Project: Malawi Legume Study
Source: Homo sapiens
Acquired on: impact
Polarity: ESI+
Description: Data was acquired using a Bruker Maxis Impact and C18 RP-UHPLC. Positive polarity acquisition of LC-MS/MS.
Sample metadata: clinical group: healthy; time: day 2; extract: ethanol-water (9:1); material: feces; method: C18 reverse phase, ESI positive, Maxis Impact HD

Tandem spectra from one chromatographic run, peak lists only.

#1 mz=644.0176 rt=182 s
124.0725	142
139.0861	57
161.0617	55
198.1224	57
201.1599	60
213.0934	57
254.1579	51
260.0944	51
274.1139	62
301.0135	60
304.9344	67
315.9481	55
337.1081	55
341.2917	51
392.9965	51
406.8692	55
432.2300	85
435.0746	57
437.5000	57
439.9248	62
459.0702	60
468.9491	73
488.7299	64
490.1094	67
502.9389	60
516.1078	67
530.0565	57
550.8475	55
553.1537	53
560.8773	122
589.2738	53
601.7323	62
602.0275	122
626.0844	69
641.4908	57
644.0094	999

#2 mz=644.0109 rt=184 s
152.1076	71
193.1075	80
227.1789	74
248.9809	65
263.1452	115
273.1200	80
274.9283	88
276.0187	82
284.0169	59
292.1708	71
303.1865	82
327.1109	62
338.1098	68
351.9296	77
365.2056	68
377.0219	144
380.2382	59
384.1476	68
390.0471	65
405.0166	97
425.2194	62
443.0694	74
463.1671	59
467.1972	56
479.0473	77
479.1250	56
492.9959	68
515.0607	74
517.1788	112
524.1646	59
529.2197	82
571.6049	65
602.0309	265
606.0896	85
626.6471	62
644.0103	999

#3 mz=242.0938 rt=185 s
84.0749	43
87.0699	69
110.0683	71
121.1034	34
122.0371	47
122.1111	80
131.1214	47
136.8171	34
137.0633	95
138.0629	105
146.0105	69
158.9742	37
160.9676	60
160.9972	67
165.9945	54
174.0413	56
183.0450	60
193.0452	52
197.0093	205
198.0181	41
204.0093	37
214.1129	75
230.9935	52
237.0366	47
240.0694	62
242.0927	999

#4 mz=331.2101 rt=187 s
97.1006	32
99.0531	31
105.0414	32
112.0707	25
149.0346	79
149.0613	370
150.0648	28
158.0211	38
175.0934	45
187.1074	34
190.0451	51
192.9040	32
193.9675	28
200.0326	37
200.9877	32
205.0233	55
206.1533	30
209.0187	42
221.0417	25
227.0668	34
245.0536	27
258.0582	32
272.1673	32
290.8857	30
291.0760	30
294.7312	52
295.2083	52
298.0706	34
305.1430	32
307.0182	38
315.1245	45
315.1734	44
318.0965	41
320.1353	30
329.1856	79
331.2088	999

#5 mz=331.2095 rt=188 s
81.0680	18
89.0559	20
141.0046	35
143.1206	16
149.0605	331
150.0639	19
156.0658	25
163.0745	22
176.9766	29
186.0965	31
204.1051	20
228.0960	22
243.0391	21
246.9809	20
247.2438	20
249.9395	16
265.8936	23
266.8564	18
270.0789	16
273.1074	28
284.9273	17
288.9224	16
289.0226	37
289.1463	16
291.0948	21
294.0147	25
303.0963	22
308.0251	16
308.9012	22
311.6743	23
313.2068	32
315.1261	18
321.2081	26
329.1553	57
329.1938	197
331.2099	999

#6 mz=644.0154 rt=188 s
177.0637	135
187.0062	77
205.0515	67
211.9154	93
229.1507	90
274.8573	129
278.0946	71
299.0938	96
301.2249	74
348.9644	93
363.1085	71
387.1202	74
400.1745	132
402.1896	74
425.1006	67
440.0077	106
440.9536	74
454.1798	71
467.2355	71
474.2641	80
478.9801	93
495.0679	67
507.1938	103
539.7977	77
548.4923	109
568.6243	87
573.6635	119
576.2953	74
592.8697	71
603.0291	71
605.6628	84
607.5599	93
619.7143	77
622.0364	209
641.2703	103
644.0132	999

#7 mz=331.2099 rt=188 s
87.0576	13
97.0539	15
128.0064	17
131.0858	13
137.0623	15
142.9231	13
143.0201	13
144.1096	15
149.0121	19
149.0595	207
150.0650	24
153.0247	14
168.9836	14
173.0208	10
203.0836	11
204.0847	21
207.1243	14
208.0923	13
229.2108	11
238.0487	13
239.1041	19
243.0566	18
262.2663	15
263.0993	11
271.0054	11
273.1574	12
278.9778	10
281.0765	20
283.0989	13
291.2066	23
298.9889	16
302.0312	18
306.9946	13
311.2964	17
329.1966	156
331.2096	999

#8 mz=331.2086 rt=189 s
100.0734	15
105.0354	15
110.0981	23
123.0765	19
149.0601	263
150.0612	28
155.1051	19
156.0365	16
159.0176	20
175.1525	20
189.0063	20
203.0746	13
233.0350	17
236.0466	18
241.1114	21
242.0763	32
243.1122	16
249.1082	20
255.0868	28
256.1164	19
261.0280	13
264.0782	16
271.9874	17
276.1007	17
276.9407	21
293.0569	16
296.9612	16
298.9305	21
305.1696	27
306.1010	29
309.1091	16
312.1450	39
313.1368	18
329.1896	75
329.2210	24
331.2090	999

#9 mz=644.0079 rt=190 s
110.0734	89
175.1183	69
185.1251	72
193.1345	93
218.0862	65
221.9997	86
231.0620	76
279.1031	86
294.9942	110
303.9510	96
333.1534	96
335.1305	62
368.2340	72
402.2065	89
409.4992	110
419.1779	62
443.0910	72
456.0670	86
458.7292	82
508.3838	89
526.9559	72
531.0870	86
537.1214	62
541.3802	79
543.1104	65
544.1942	117
558.9396	86
563.4824	103
567.2754	79
568.4747	93
570.5889	144
594.6412	76
611.2968	93
622.0136	79
641.3885	72
644.0105	999

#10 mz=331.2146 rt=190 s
95.0468	108
105.0339	135
149.0582	999
160.1397	98
165.0526	61
190.0873	61
201.0054	64
209.1146	64
211.0817	64
213.9260	74
214.9554	61
236.1280	105
237.0410	61
246.9981	74
250.1331	135
251.9335	64
263.0599	68
268.9626	98
280.1131	78
280.7266	61
286.1622	85
296.0138	105
298.1865	54
298.9876	58
301.1178	85
302.1220	129
312.2473	98
329.1876	115
329.2859	64

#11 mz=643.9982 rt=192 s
125.0146	489
148.0764	532
151.0078	617
162.1040	935
189.0757	489
204.1130	787
227.0885	595
254.1219	638
265.1583	850
282.0812	595
290.9902	404
313.9099	383
359.0717	446
374.9581	446
375.1379	999
383.0615	425
404.1679	468
428.2034	404
428.3774	659
429.7430	617
436.9198	446
444.8913	404
458.8451	617
466.0737	702
466.5380	680
492.2110	723
495.1716	638
506.1231	766
522.8726	404
528.0409	574
542.0980	787
584.8998	468
586.9756	425
590.0600	446
607.7331	510
627.3123	574

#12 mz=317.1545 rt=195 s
79.0536	43
105.0345	55
110.0969	45
124.0743	51
134.0610	51
149.0594	999
150.0041	70
150.0627	154
151.0670	76
154.1380	90
166.0884	144
167.0239	58
175.0278	39
176.0707	51
185.0501	68
194.1164	41
209.0462	43
215.9590	47
217.1770	35
221.0968	62
250.9464	47
257.0206	43
257.1360	43
259.0468	37
259.0948	60
260.9322	41
273.1837	55
292.0612	45
297.9179	49
298.8918	35
301.1546	33

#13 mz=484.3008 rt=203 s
106.0505	80
135.0800	80
156.0757	102
157.0712	91
173.1269	69
192.8857	69
210.8833	88
219.0781	66
223.1456	69
242.9344	86
250.0577	66
306.1406	77
315.9554	83
337.1058	77
338.1047	69
341.1172	75
347.8727	75
356.9205	88
359.1474	105
370.2939	99
373.0891	99
401.0701	66
424.9339	66
438.9045	66
439.3108	99
440.6689	77
447.0411	88
463.2926	72
465.1068	69
466.1454	75
466.2939	94
477.2706	66
480.2671	83
481.6921	69
482.2920	121
484.3080	999

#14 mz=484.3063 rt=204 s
86.0956	533
119.0805	688
125.0963	577
131.0873	488
148.0002	844
165.0955	533
169.9744	621
186.9020	644
190.0127	533
194.1192	777
198.1013	710
243.1310	599
248.9961	488
257.9610	799
293.2119	621
301.1265	533
314.1184	666
315.9387	755
325.9817	666
337.1130	866
342.6928	488
343.1703	621
349.1241	533
350.1214	999
357.9860	688
361.8828	555
375.2573	488
413.1042	533
419.9911	511
423.2930	555
428.0058	621
438.0715	599
438.2958	533
446.2495	533
466.2714	577
482.3038	599

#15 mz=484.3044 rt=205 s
110.0695	51
123.0113	62
126.0890	53
138.0926	58
159.0277	50
160.9937	53
172.0941	58
180.0932	51
188.1378	53
224.0223	48
227.9978	53
236.9242	44
257.1013	46
281.9524	48
296.0931	42
297.9897	51
313.1180	48
323.2427	55
325.2159	42
333.1290	51
337.1060	181
351.0934	48
359.0776	55
382.0173	44
390.2317	58
394.3488	42
396.8138	50
399.1064	53
437.1879	58
440.3117	74
465.1917	46
466.2404	60
466.2922	51
468.2476	74
482.2505	58
484.3025	999

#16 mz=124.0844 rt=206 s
107.0586	46
119.0168	92
120.0259	92
124.0876	999

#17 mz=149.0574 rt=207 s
90.9034	101
105.0328	444
122.0164	62
130.0851	97
146.0311	66
149.0584	999

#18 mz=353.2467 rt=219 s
86.0976	105
121.1030	63
143.0839	67
159.1175	65
162.1230	56
169.1063	85
171.1170	58
174.1445	70
178.0547	63
185.1360	94
187.1427	49
200.0013	56
211.1448	56
216.9057	61
219.0184	63
219.1273	92
222.0375	52
225.1555	81
252.0844	79
261.0946	52
266.2844	72
297.2226	67
299.1983	90
300.0791	72
301.0633	83
302.9162	63
319.9254	52
327.9895	81
330.9097	56
332.1609	63
332.9511	52
336.2418	63
351.1206	52
351.1772	99
351.2178	72
353.2451	999

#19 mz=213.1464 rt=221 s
83.0194	57
101.9840	72
144.0020	140
149.0573	62
149.1324	75
152.0827	70
166.0460	72
167.9856	62
188.9255	49
191.0157	93
202.0390	124
206.0587	85
213.1469	999

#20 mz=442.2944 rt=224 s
84.0799	57
116.0946	73
122.0379	73
124.0756	62
138.0609	73
148.1173	57
149.1188	57
157.0887	73
161.1377	59
170.1142	75
173.0214	78
175.1263	59
181.1164	86
191.1040	67
220.0517	89
222.0031	57
232.0957	75
240.1034	81
245.1580	70
254.0418	57
267.1018	59
277.1361	78
298.2041	59
312.8766	67
326.2157	65
352.0902	89
353.2812	70
356.2298	83
383.1293	65
396.1776	59
406.2706	62
417.8033	59
426.3179	100
435.1486	81
440.2015	113
442.2927	999

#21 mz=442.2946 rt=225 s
98.9761	54
109.0988	49
146.0359	39
149.0219	49
159.1133	42
162.1317	39
175.1361	49
176.9756	42
177.0604	75
191.0489	42
211.1607	46
214.1638	44
226.0998	41
228.9728	39
241.0153	44
244.1537	41
279.9360	44
289.1580	48
299.9871	70
307.1167	44
315.1044	46
318.1378	70
323.1630	39
344.2193	42
347.0779	58
348.9810	42
357.2249	66
383.7049	80
388.2661	54
390.6861	42
394.8597	44
397.0739	48
407.2611	48
431.6556	42
434.5289	48
442.2963	999

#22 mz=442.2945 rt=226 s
95.0834	44
109.1005	41
130.0499	46
146.0808	59
149.1226	44
177.0601	63
184.0649	33
201.0590	35
206.1237	38
213.0343	36
232.1748	46
238.1283	79
242.1373	47
256.9452	36
267.1733	41
277.0959	36
292.2039	43
296.0786	49
307.0643	46
307.2293	38
317.0917	41
318.1300	63
319.1261	40
327.1707	35
331.2069	35
335.9848	49
341.1873	55
368.2586	36
383.8004	41
392.1671	35
399.6573	44
408.2497	78
408.3026	36
424.2900	43
425.2620	40
442.2979	999

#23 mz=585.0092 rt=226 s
133.0845	192
136.0773	86
137.0665	123
162.0744	86
180.1017	86
182.0762	86
191.7746	164
195.0980	77
208.1313	75
211.1285	123
221.1199	72
241.0390	72
267.0412	95
337.2061	72
343.1669	999
344.1258	80
344.1602	166
372.1949	95
389.1781	92
401.7853	80
438.2520	77
446.0850	80
459.0245	80
464.5374	100
502.2455	86
524.3129	80
525.1507	86
526.0841	95
533.6428	100
539.1508	98
548.3039	103
555.1211	86
560.9350	83
577.6898	83
579.6542	92
585.0017	158

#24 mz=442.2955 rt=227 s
89.0359	38
102.0658	55
124.0824	43
140.0690	35
142.9446	63
145.0300	63
151.1261	43
155.1149	43
168.0083	41
177.0541	357
187.1457	55
187.1712	44
191.0113	51
193.0497	38
200.0636	44
233.1097	43
237.0517	38
290.0976	38
299.1387	41
301.0695	49
303.1378	51
306.0316	38
312.1504	41
313.1019	39
317.1541	41
323.1036	63
324.0911	73
324.2322	47
343.0975	41
364.0494	43
374.9658	36
389.2577	52
398.1890	46
408.2888	41
415.0020	43
442.2953	999

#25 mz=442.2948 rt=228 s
86.0968	24
119.0899	41
137.0579	30
140.0678	26
145.0243	85
177.0537	197
220.2569	24
220.9453	33
226.1568	24
252.8392	32
261.1677	39
262.9991	24
265.1599	25
275.0887	35
284.1779	24
290.2182	30
293.1542	45
318.1332	51
321.0777	26
331.2207	34
335.1628	22
365.1431	27
389.2777	35
395.4706	25
399.1823	28
409.2650	22
415.1302	28
418.2102	31
421.1337	34
424.2814	35
426.2921	45
427.0591	27
439.1893	30
442.2971	999

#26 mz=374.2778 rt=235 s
93.0668	33
95.0864	38
107.0843	33
119.0807	48
121.0994	51
133.1005	76
145.1006	28
147.1161	41
159.1186	51
161.1304	41
164.8212	32
169.1007	35
173.1322	31
185.1331	48
187.1470	39
199.1517	53
207.1319	44
209.1290	35
211.1477	38
213.1658	139
214.1654	53
221.1351	28
227.1416	35
227.1791	45
245.1591	85
247.1694	41
259.1722	28
313.2162	44
337.2545	37
338.2537	33
355.2077	33
355.2628	999
356.2663	227
357.2678	73
358.0197	29
374.2771	78

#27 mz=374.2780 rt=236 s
79.0541	45
119.0864	48
121.0987	52
147.1161	76
159.1153	42
160.1222	35
171.1174	54
173.1359	51
184.1256	30
187.1426	47
193.1234	47
201.1599	30
209.1356	42
211.1483	44
213.1637	175
221.1539	41
223.1816	33
227.1442	38
232.9692	32
237.1727	32
238.0917	32
247.1732	71
255.2136	56
259.1696	40
267.9787	37
301.1376	39
314.1439	32
319.2423	59
347.0143	36
349.0023	34
355.2125	58
355.2657	999
356.2668	359
357.2728	31
372.2535	34
374.2753	88

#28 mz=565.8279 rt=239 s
80.0523	149
89.0585	392
102.0654	118
133.0876	999
155.0963	160
161.0072	111
164.1003	114
166.0789	104
169.1071	191
177.0973	267
179.0060	118
190.0956	125
204.7742	139
211.1456	111
217.1051	114
221.1342	191
232.9716	156
254.1357	104
283.1666	108
301.1125	125
338.1903	111
367.9060	132
398.2646	139
411.2154	121
412.2576	153
413.0193	111
437.2276	156
462.8199	121
501.5388	132
527.1923	160
528.2042	139
545.2130	160
547.1769	139
550.2443	180
563.2303	166
563.5405	125

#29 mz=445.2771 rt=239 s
90.9742	69
102.0668	106
120.0781	75
129.0923	69
137.0659	91
151.0584	78
171.1179	69
185.0228	72
203.1252	75
220.9169	69
247.9545	69
257.1166	66
258.1342	113
264.2404	85
267.1230	78
300.1382	81
307.0812	75
316.0768	100
325.2503	69
353.1829	122
355.2291	75
369.2032	72
373.2806	72
382.0090	72
383.0943	85
390.2576	66
395.2840	66
397.1071	66
401.1241	150
410.8747	81
430.2149	75
434.2238	72
438.1924	75
442.7200	88
443.2765	69
445.2775	999

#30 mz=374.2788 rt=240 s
93.0684	50
105.0692	146
119.0890	136
121.0997	99
129.0522	54
133.1036	99
135.1197	85
146.1055	91
147.1175	61
149.0652	54
149.1308	53
153.0900	74
157.1004	98
159.1162	221
161.1328	207
171.1135	75
173.1311	98
176.1491	51
183.1127	58
196.1394	78
199.1490	99
207.1348	58
213.1697	53
227.1817	77
245.1547	91
264.0229	58
265.1127	72
275.1960	74
282.2030	74
327.0518	70
337.2103	51
337.2692	101
338.2621	56
355.2654	999
356.2694	346
374.2827	352

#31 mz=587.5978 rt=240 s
89.0565	95
102.0675	93
117.0944	28
124.0763	76
133.0604	27
133.0868	88
135.0742	37
164.0681	65
177.1124	106
178.1133	28
180.1088	28
188.1029	72
199.1300	63
208.1201	29
210.1188	59
211.1213	25
221.1318	26
282.1561	37
285.0752	25
325.1639	29
343.1669	999
344.1696	136
355.2668	39
367.1460	27
367.8598	27
394.6704	26
407.8438	26
445.1098	27
464.2231	35
465.2654	42
466.2376	92
469.3445	30
527.1931	27
533.6544	33
557.0611	29
558.0313	28

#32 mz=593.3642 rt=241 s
80.0553	16
89.0589	54
124.0750	17
133.0835	81
144.0780	42
146.0962	17
164.0694	29
166.0911	39
168.1071	26
177.1146	63
180.1001	28
187.0876	19
188.1022	24
210.1135	21
211.1239	35
237.1702	17
265.1405	18
269.1154	17
270.1394	18
283.1397	17
307.1518	18
337.1119	31
343.0602	21
343.1661	999
344.1683	179
345.1706	38
438.2121	19
466.2254	47
467.2367	44
468.2404	29
510.1828	18
529.2167	56
572.2841	18
590.3010	26
591.2095	17
591.3185	891

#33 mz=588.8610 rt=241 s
80.0529	16
87.0445	34
89.0593	79
102.0674	30
131.0698	25
133.0859	108
134.0871	20
144.0787	22
155.1001	40
164.0699	47
164.9270	26
166.0905	20
168.1079	25
177.1090	38
196.0939	29
199.1221	18
211.1248	30
221.1423	36
225.1379	23
226.1414	20
236.0799	18
255.0732	20
264.1219	20
279.1464	21
283.1389	22
284.1495	26
285.1310	20
285.1626	16
342.1549	30
343.1650	999
344.1677	168
462.1981	28
466.2262	43
467.2413	20
468.2522	38
587.3041	54

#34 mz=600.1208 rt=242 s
75.0680	86
80.0554	254
89.0592	999
90.0618	81
115.0745	163
124.0797	249
126.0342	109
133.0850	844
134.0905	107
146.0976	175
155.1023	338
166.0908	221
168.1136	158
177.1104	465
199.1246	211
201.0997	92
221.1393	363
232.1294	135
253.1337	119
254.1426	104
264.9203	84
265.1573	112
278.9127	86
280.1598	92
285.1440	104
297.3277	89
298.0712	112
301.1640	109
342.2093	109
382.0154	142
404.1649	99
469.2786	92
488.2957	104
503.2986	92
526.7805	102
589.2924	86

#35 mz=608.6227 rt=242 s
80.0561	326
89.0582	999
102.0678	361
124.0789	487
131.0738	142
133.0868	419
135.0892	103
144.0760	200
146.1000	129
177.1128	445
180.1026	680
208.1215	100
221.0116	97
221.1375	528
232.1270	174
257.8180	116
258.1608	122
262.1212	106
263.8336	135
265.1635	151
276.1639	110
287.1481	139
301.1535	139
303.1679	226
304.1787	171
305.1283	113
305.1541	219
309.1649	116
310.0977	103
319.1614	180
331.1619	122
339.1750	126
343.1667	100
482.2357	151
589.2891	135
604.8387	116

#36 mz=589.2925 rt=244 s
109.1007	20
138.1033	20
210.1107	26
211.1258	37
217.0778	19
238.1685	20
239.1614	20
264.1308	20
269.1324	25
286.8954	23
297.1193	24
325.1545	34
332.1789	19
333.1855	41
343.1016	27
343.1656	999
344.1682	245
344.2086	24
346.1910	41
347.1904	45
372.1758	22
378.1748	20
392.1956	49
393.2084	23
396.2668	20
420.1953	21
420.2266	22
421.2473	28
429.2344	26
464.2157	75
465.2220	95
466.2333	96
467.2379	80
468.1738	20
468.2439	41
527.1926	21

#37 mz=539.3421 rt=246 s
80.0551	181
89.0594	858
111.0714	148
124.0816	302
130.0502	233
133.0872	552
146.0981	138
148.0592	339
155.0974	401
166.0916	361
175.0908	135
176.1008	128
177.1124	999
190.1172	164
194.9674	138
210.1177	191
221.1216	220
227.1581	168
243.1529	276
254.1457	358
257.1623	164
265.1484	164
336.0278	168
337.2500	460
338.2598	141
429.1750	161
477.5444	131
484.3047	719
485.3089	391
502.3137	503
503.3294	223
520.3325	358
521.3261	191
537.3962	145
537.6859	145
539.3439	181

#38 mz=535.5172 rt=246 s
89.0592	961
102.0664	264
107.0693	97
117.0943	137
124.0803	421
130.0495	107
131.0669	83
133.0860	999
146.0945	304
148.0622	220
155.0980	222
157.1003	127
166.0888	193
168.1081	222
175.0968	119
177.0885	87
177.1132	447
199.1298	479
207.0553	87
210.1142	117
221.1415	169
225.1620	103
250.8049	81
254.1350	127
265.1626	133
319.2401	119
337.2511	161
393.2226	83
395.2486	83
399.3270	228
417.3400	143
484.3084	264
502.3228	272
520.3380	155
532.3090	109
533.3250	177

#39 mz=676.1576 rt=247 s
80.0547	213
89.0592	999
90.0614	145
102.0672	314
103.0672	111
111.0742	118
120.0778	175
124.0818	429
133.0855	517
144.0579	115
164.1027	165
168.1103	118
177.1126	901
199.1284	111
221.1408	219
232.1306	101
243.1511	162
254.1460	108
285.8402	105
339.9660	128
352.2113	122
356.2081	105
375.1576	135
391.9725	101
414.2735	105
442.2551	108
499.0329	111
523.0115	135
567.2954	125
569.9335	138
571.2410	216
596.8776	189
604.3103	101
604.7421	101
622.0306	101
674.3104	135

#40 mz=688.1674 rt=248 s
89.0588	680
98.0621	116
102.0661	93
117.0927	142
124.0783	327
131.0649	96
133.0854	999
146.0963	87
155.1052	98
175.0951	171
177.1160	365
178.1103	90
190.1284	98
199.1243	162
221.1393	206
243.1518	165
244.1487	101
273.3232	90
273.9277	96
287.1799	90
300.8246	98
301.1565	139
302.1809	113
310.1845	93
320.1956	125
324.1815	98
327.2047	98
401.0195	101
425.0742	93
491.5896	98
501.7428	101
503.3078	139
562.2439	104
622.0267	142
663.1139	96
685.4213	168
